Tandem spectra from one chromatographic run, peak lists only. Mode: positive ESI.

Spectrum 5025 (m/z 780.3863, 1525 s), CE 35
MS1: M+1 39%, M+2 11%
{"ms2": [[225.0825,2],[243.0861,4],[419.3682,6],[437.2278,100],[536.4437,4],[554.4184,8],[675.4756,9],[718.4244,3],[743.2468,2],[744.4299,10],[761.7088,8],[762.4214,24]]}

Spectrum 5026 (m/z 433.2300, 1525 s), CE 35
{"ms2": [[201.1555,3],[214.0722,4],[215.0836,9],[243.0783,18],[247.1700,22],[248.1621,4],[249.1840,5],[267.0940,15],[277.2132,4],[284.1575,14],[285.1246,3],[286.0511,5],[302.0935,21],[303.3572,18],[312.2772,94],[316.1927,3],[327.1865,30],[328.2212,9],[368.4290,5],[369.1886,26],[387.1955,4],[396.2830,5],[397.1820,43],[411.3088,5],[414.2316,20],[415.1970,100],[423.6791,8],[424.4065,17]]}

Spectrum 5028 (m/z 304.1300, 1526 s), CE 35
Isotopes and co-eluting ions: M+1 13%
{"ms2": [[103.9804,3],[127.0065,23],[131.9132,3],[132.9792,3],[150.0068,9],[154.9085,100],[156.0995,12],[157.0587,2],[184.9368,3],[187.0841,7],[215.1246,52],[229.0558,14],[247.0532,7],[257.9663,12],[259.1133,3],[268.0954,6],[285.2991,11],[286.1176,49],[287.1505,21],[294.3006,5],[295.0431,4]]}

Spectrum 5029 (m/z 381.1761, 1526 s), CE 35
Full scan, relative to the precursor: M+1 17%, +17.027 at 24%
{"ms2": [[133.0290,4],[199.9199,5],[221.1176,16],[248.9849,100],[363.3545,5],[364.1711,4],[372.2489,3]]}

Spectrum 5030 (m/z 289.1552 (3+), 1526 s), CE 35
{"ms2": [[215.0448,8],[243.0870,22],[244.1241,3],[280.1506,3],[283.3539,3],[303.3514,24],[312.3516,100],[367.9641,11]]}

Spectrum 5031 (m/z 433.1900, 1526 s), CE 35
{"ms2": [[214.0899,8],[215.1207,6],[219.0911,8],[243.0725,21],[247.0458,26],[248.1958,6],[249.0857,5],[267.0588,19],[267.9988,4],[277.2118,5],[284.0672,15],[285.0506,5],[286.1703,4],[302.0582,17],[303.2571,21],[312.2417,100],[313.2554,8],[327.1235,28],[328.2889,7],[369.1376,32],[387.3526,5],[396.2829,9],[397.0969,47],[411.3882,5],[414.3625,30],[415.2951,89],[416.4037,5],[424.3019,13]]}

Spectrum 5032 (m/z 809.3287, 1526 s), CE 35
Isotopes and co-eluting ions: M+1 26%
{"ms2": [[356.3018,3],[373.2732,25],[374.3463,4],[380.2050,8],[381.2494,4],[398.2230,5],[430.2686,5],[527.2480,6],[528.3828,4],[545.2610,60],[546.3481,13],[587.3517,3],[626.3203,4],[627.3472,7],[628.2543,3],[644.3539,32],[645.3353,14],[646.3004,8],[656.1944,4],[662.3177,20],[663.3858,6],[756.3331,3],[773.3589,12],[774.3409,14],[775.4166,4],[791.3970,100],[792.3932,50],[793.4987,3]]}

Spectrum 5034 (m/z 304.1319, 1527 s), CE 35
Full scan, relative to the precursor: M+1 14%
{"ms2": [[103.9878,3],[126.9370,22],[150.0498,9],[154.9164,100],[156.0918,7],[187.1067,3],[209.9526,3],[215.0318,27],[228.9826,9],[247.1160,7],[257.9711,11],[259.1285,3],[268.1880,6],[285.1769,4],[286.1278,33],[287.1889,19]]}

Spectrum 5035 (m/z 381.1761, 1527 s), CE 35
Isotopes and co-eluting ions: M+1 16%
{"ms2": [[132.9011,3],[200.0498,2],[221.1703,14],[249.0655,100],[363.1231,4],[364.1290,3],[371.1398,2],[372.0319,3]]}

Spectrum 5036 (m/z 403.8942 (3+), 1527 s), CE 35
{"ms2": [[185.0377,4],[213.0336,10],[219.1237,10],[243.0848,3],[256.0897,3],[314.0857,6],[333.3048,49],[385.2577,5],[386.3727,3],[499.3716,100],[499.9863,10]]}

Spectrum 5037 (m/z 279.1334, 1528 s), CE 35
{"ms2": [[86.0483,3],[136.0972,3],[150.0229,5],[165.0072,11],[165.9550,34],[180.2214,2],[182.0797,100],[197.1142,3],[199.0242,2],[201.0852,2],[206.1829,7],[214.0795,13],[215.2290,14],[219.1120,4],[221.7729,3],[227.9210,5],[229.9403,10],[233.1609,83],[244.1490,6],[245.7886,3],[255.1801,4],[255.7993,11],[260.1533,3],[261.0706,20],[262.1974,9],[262.8358,3],[269.9584,47]]}

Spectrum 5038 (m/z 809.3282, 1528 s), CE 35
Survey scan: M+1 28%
{"ms2": [[373.2429,24],[374.2544,4],[380.1118,6],[381.2148,5],[398.1786,5],[430.2844,5],[492.2589,3],[510.2790,3],[527.3781,5],[545.2972,61],[546.3056,13],[587.3245,3],[626.2513,4],[627.3022,7],[628.4327,3],[644.3456,30],[645.3372,18],[646.3724,7],[656.2302,3],[662.2678,21],[663.4261,5],[756.4714,4],[773.3640,14],[774.3859,13],[775.2936,3],[791.3913,100],[792.3937,49],[793.3710,4]]}

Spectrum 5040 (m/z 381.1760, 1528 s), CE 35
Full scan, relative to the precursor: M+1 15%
{"ms2": [[133.0288,3],[221.1159,16],[249.0312,100],[363.2435,3]]}

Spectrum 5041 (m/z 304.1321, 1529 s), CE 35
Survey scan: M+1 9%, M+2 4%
{"ms2": [[104.0779,4],[126.9671,22],[150.0317,9],[154.9104,100],[156.1140,4],[184.9560,2],[215.0528,13],[229.0586,7],[247.1530,11],[257.9969,8],[259.0558,3],[268.1909,6],[286.1289,30],[287.1683,15],[294.8475,4]]}

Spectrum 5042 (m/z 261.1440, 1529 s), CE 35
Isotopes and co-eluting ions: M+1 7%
{"ms2": [[85.9052,3],[147.9341,16],[214.9725,3],[226.0366,2],[243.0349,100],[244.0543,9],[249.3083,2],[251.7309,3],[255.0185,3]]}

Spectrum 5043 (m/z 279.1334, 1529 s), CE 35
{"ms2": [[136.1005,2],[150.1268,5],[164.8611,5],[166.0592,39],[170.8386,3],[181.9889,100],[183.9011,2],[206.0158,3],[211.2506,2],[214.0883,10],[215.1031,14],[221.9235,6],[222.7927,6],[233.1060,87],[244.0924,5],[251.3058,3],[261.1604,44],[262.2363,6],[270.0197,39],[270.7012,21],[272.1134,3]]}

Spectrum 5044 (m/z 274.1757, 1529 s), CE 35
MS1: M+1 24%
{"ms2": [[157.0422,4],[184.9323,100],[213.1072,5],[214.1211,4],[230.1084,2],[255.9653,5],[264.7796,6]]}

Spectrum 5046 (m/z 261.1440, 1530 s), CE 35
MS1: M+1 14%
{"ms2": [[129.9315,2],[148.0020,12],[231.9232,2],[243.0842,100],[244.2040,12],[249.7476,4],[251.8255,4],[252.7193,4]]}

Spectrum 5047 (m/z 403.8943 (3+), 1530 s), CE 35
{"ms2": [[185.0575,3],[213.0675,7],[219.0922,6],[243.0637,2],[256.0620,3],[314.0938,3],[333.2767,49],[385.1983,3],[386.2181,2],[394.5052,2],[499.4490,100]]}

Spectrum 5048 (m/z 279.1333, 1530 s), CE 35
{"ms2": [[116.0880,3],[132.9707,3],[136.0180,3],[147.1292,4],[149.9332,8],[165.1039,4],[166.0698,33],[179.9401,3],[182.0641,100],[196.8043,7],[212.9676,4],[214.0806,24],[215.1461,16],[219.9849,2],[226.0643,7],[233.1153,68],[236.0641,4],[244.0959,25],[249.1660,5],[255.9968,37],[261.0402,38],[261.8026,8],[263.7054,9],[267.9732,4],[270.3212,75],[271.1375,5],[272.3349,16]]}

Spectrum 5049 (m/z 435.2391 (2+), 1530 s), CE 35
{"ms2": [[141.0505,3],[168.9046,6],[244.2882,3],[254.2025,3],[282.1980,7],[304.2483,3],[312.5735,3],[342.3495,9],[351.3903,13],[370.0283,4],[372.3407,3],[391.0479,4],[397.2306,13],[398.2623,5],[399.8973,100],[416.0987,9],[417.2403,11],[426.2470,27],[426.8520,11],[473.2962,26],[474.2810,4],[498.3959,3],[570.4000,3],[588.3734,54],[589.4492,11],[626.3959,3],[701.4337,43],[702.4257,10]]}

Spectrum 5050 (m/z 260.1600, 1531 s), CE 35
{"ms2": [[128.8741,2],[147.0202,5],[242.1624,100],[243.1073,78]]}

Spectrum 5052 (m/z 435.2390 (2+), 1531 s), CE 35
{"ms2": [[141.0027,2],[168.9273,9],[229.0428,3],[244.1585,3],[282.0787,6],[342.2405,10],[351.3773,18],[372.3351,3],[382.4079,3],[391.1648,4],[397.2418,12],[398.2180,3],[399.9154,100],[416.1795,9],[417.1609,9],[418.0008,4],[426.1074,28],[426.8837,10],[473.3249,25],[474.3358,3],[498.3889,3],[588.3821,71],[589.4939,12],[626.5393,5],[701.4348,55],[702.4525,15]]}

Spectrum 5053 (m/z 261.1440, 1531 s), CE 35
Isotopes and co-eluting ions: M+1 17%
{"ms2": [[147.9791,6],[243.0873,100],[244.1858,17],[251.7432,3]]}

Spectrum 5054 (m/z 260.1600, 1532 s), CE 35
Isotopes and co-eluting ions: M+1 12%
{"ms2": [[242.1073,100],[243.1388,96],[250.7533,2]]}

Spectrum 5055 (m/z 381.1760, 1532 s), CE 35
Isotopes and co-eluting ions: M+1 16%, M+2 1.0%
{"ms2": [[132.9561,6],[221.0914,11],[222.0881,15],[235.0567,4],[248.9995,83],[250.0033,100],[277.1190,8],[364.1715,10],[365.2466,3],[373.2827,3]]}

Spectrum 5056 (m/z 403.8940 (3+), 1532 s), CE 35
{"ms2": [[185.1444,5],[212.9838,9],[219.0070,5],[243.1190,3],[333.2827,42],[385.1592,4],[394.5038,3],[499.3925,100],[500.0345,8]]}

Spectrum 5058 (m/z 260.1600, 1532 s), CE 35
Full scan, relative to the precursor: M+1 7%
{"ms2": [[242.1539,100],[243.0817,99]]}

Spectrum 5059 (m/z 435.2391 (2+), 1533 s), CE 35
{"ms2": [[140.9215,2],[168.9565,6],[244.2067,3],[282.1095,6],[342.3018,9],[351.4041,12],[372.3622,3],[390.8060,3],[397.2978,13],[398.2558,3],[399.9065,100],[416.0896,5],[417.2223,5],[426.4508,31],[473.3511,18],[498.3358,3],[588.3930,50],[589.4671,11],[626.4844,4],[701.4145,49],[702.4546,15]]}

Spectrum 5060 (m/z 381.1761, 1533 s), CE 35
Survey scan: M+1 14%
{"ms2": [[132.9992,5],[221.0487,11],[222.1011,8],[249.0458,100],[250.1172,52],[277.1566,3],[363.2793,2],[364.1994,5]]}

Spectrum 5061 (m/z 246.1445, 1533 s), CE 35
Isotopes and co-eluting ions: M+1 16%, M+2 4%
{"ms2": [[132.0981,4],[200.1198,13],[212.1477,2],[228.0435,45],[229.0402,100]]}

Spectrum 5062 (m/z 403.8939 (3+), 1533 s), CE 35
{"ms2": [[185.0398,3],[213.0328,7],[333.3686,47],[499.5241,100]]}

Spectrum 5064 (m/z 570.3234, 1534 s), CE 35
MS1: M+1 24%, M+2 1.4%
{"ms2": [[226.0154,5],[341.2224,3],[358.1689,100]]}

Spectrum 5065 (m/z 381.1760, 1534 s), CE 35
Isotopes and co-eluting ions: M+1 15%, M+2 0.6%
{"ms2": [[132.9580,6],[221.1245,16],[222.1764,16],[235.0384,2],[249.0298,90],[250.0002,100],[277.0095,5],[364.2020,8]]}

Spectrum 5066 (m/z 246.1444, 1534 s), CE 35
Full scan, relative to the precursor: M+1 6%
{"ms2": [[132.0251,5],[200.0903,12],[210.9766,3],[212.0893,2],[228.0231,48],[229.0203,100]]}

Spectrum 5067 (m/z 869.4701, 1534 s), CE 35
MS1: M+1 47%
{"ms2": [[326.1920,5],[327.2611,3],[397.2520,11],[470.2892,2],[473.3669,13],[480.3311,9],[498.3568,29],[555.4460,4],[588.3434,3],[608.4385,16],[626.3983,100],[723.4798,5],[851.5161,24],[852.5715,7]]}

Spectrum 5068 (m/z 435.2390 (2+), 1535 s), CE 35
{"ms2": [[141.0148,3],[168.9146,8],[229.1449,3],[244.2719,3],[282.1238,10],[283.0775,2],[342.4114,8],[351.2097,9],[351.8635,4],[372.4508,5],[391.1143,3],[397.3767,12],[398.3141,3],[399.9145,100],[400.8611,6],[417.3311,10],[418.3891,2],[426.2415,21],[426.9585,16],[473.3389,22],[474.3339,6],[498.2921,3],[588.3696,58],[589.3665,15],[626.4365,6],[701.4118,56],[702.4367,18],[703.4245,3]]}

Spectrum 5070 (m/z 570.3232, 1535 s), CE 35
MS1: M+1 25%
{"ms2": [[226.0183,6],[341.2070,3],[358.1931,100]]}

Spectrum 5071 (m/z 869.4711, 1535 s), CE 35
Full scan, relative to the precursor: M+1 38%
{"ms2": [[326.1581,6],[372.2840,2],[397.3275,11],[440.3011,3],[470.4378,3],[473.3336,11],[480.2569,10],[498.2848,28],[588.4466,7],[608.4897,16],[626.4429,100],[723.6644,3],[851.5452,24],[852.3584,7]]}

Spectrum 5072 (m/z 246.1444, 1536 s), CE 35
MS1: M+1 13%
{"ms2": [[132.0720,5],[200.1120,12],[211.0111,2],[228.0567,46],[229.0316,100],[236.8095,2]]}

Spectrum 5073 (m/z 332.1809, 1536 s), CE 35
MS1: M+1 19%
{"ms2": [[156.1243,28],[157.1326,7],[215.0483,3],[219.0708,2],[243.1005,100],[313.3208,5],[314.1569,8]]}

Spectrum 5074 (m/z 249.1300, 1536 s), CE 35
{"ms2": [[71.9876,2],[132.9931,2],[149.9302,100],[201.0429,7],[203.1271,18],[231.0530,14],[240.1337,2]]}

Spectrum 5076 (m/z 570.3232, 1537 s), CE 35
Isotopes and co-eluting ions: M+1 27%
{"ms2": [[226.1470,5],[341.2299,3],[358.2012,100]]}

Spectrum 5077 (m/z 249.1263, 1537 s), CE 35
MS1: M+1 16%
{"ms2": [[71.9546,2],[132.8691,2],[150.0350,100],[201.1324,6],[203.0377,16],[230.9492,16]]}

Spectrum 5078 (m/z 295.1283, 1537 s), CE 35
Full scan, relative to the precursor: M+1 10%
{"ms2": [[119.9920,77],[129.9391,8],[148.0280,100],[219.1150,6],[220.1158,4],[249.1682,21],[260.0930,12],[272.1270,6],[277.0811,92],[286.2166,7]]}

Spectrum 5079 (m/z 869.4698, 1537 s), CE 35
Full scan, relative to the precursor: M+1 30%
{"ms2": [[326.2436,6],[327.2911,3],[372.1861,3],[397.2821,9],[470.3765,3],[473.3166,10],[480.3431,10],[498.2773,27],[555.3900,3],[588.3622,5],[590.4469,3],[608.4721,21],[626.3706,100],[723.5799,5],[851.5367,29],[852.5085,6]]}

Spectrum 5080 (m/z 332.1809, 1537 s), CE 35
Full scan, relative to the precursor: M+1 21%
{"ms2": [[156.0500,29],[157.1507,23],[200.1071,7],[213.1202,4],[215.1284,3],[219.0924,3],[243.0852,100],[313.2060,5],[314.2608,15],[323.0909,3],[326.1673,3]]}

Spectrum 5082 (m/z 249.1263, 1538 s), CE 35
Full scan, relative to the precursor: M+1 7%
{"ms2": [[71.9851,2],[133.0279,2],[149.9352,100],[201.1427,6],[203.1066,18],[231.0249,17]]}

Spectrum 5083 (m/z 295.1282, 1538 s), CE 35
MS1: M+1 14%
{"ms2": [[101.9743,2],[120.0312,85],[130.0070,11],[148.0024,100],[219.0339,4],[220.0148,4],[249.1619,19],[260.1904,16],[272.2023,4],[277.0923,90],[278.1190,5],[286.2330,6]]}

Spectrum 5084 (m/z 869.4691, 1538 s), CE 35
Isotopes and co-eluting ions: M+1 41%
{"ms2": [[326.2061,6],[327.2087,4],[397.2729,9],[470.2959,4],[473.3266,9],[480.2775,9],[481.3680,3],[498.2938,26],[499.2565,6],[588.3770,6],[608.4551,17],[609.5234,4],[626.4302,100],[627.3906,27],[723.4732,3],[851.5423,21],[852.5414,16],[853.4593,3]]}

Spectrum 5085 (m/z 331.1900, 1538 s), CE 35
{"ms2": [[154.0740,3],[156.0554,100],[199.0885,58],[200.0290,16],[211.0379,6],[212.1649,2],[217.1764,11],[218.2505,3],[227.0855,5],[228.1413,3],[237.1631,7],[238.1632,3],[242.0730,13],[243.1945,4],[255.0657,19],[256.1526,7],[285.1642,6],[294.3093,3],[312.2239,16],[313.2362,47],[314.2438,17],[321.9926,4]]}

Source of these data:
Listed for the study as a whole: food metagenome, blank sample
Instrument: LTQ-FT (Thermo Fisher Scientific)
Sample: organism: food metagenome; food: Natto
Title: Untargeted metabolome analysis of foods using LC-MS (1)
